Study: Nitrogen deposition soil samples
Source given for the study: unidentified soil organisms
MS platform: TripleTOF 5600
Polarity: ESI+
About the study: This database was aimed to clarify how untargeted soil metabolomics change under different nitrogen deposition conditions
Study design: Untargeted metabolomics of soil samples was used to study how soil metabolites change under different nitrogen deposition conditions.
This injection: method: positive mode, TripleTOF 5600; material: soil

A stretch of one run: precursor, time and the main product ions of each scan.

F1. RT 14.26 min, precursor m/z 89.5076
m/z 55.9373:0.43, 71.9303:0.05, 71.9535:0.03, 72.9382:0.13, 81.9387:1.00, 82.9381:0.04.

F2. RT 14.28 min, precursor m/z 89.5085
m/z 55.9366:0.28, 71.9297:0.04, 72.9370:0.12, 81.9382:1.00.

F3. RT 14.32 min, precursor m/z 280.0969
m/z 72.9390:0.10, 84.9599:0.25, 100.9327:0.26, 117.9353:0.25, 118.9422:0.21, 121.0293:0.15, 122.0316:0.14, 135.9461:0.27, 142.9796:0.13, 144.9580:0.12, 149.0232:0.88, 150.0277:1.00, 160.9914:0.18, 220.8643:0.16.

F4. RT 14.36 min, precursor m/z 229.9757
m/z 56.9452:0.09, 72.9382:1.00, 84.9608:0.21, 97.9715:0.07, 98.9573:0.12, 100.9330:0.12, 111.9037:0.05, 112.9908:0.05, 113.9627:0.70, 118.9414:0.09, 127.8860:0.06, 141.9617:0.07, 144.9985:0.15, 188.9894:0.13.

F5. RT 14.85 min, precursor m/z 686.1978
m/z 341.0050:0.49, 341.0253:0.73, 355.0541:1.00, 430.0854:0.41, 431.0755:0.28.
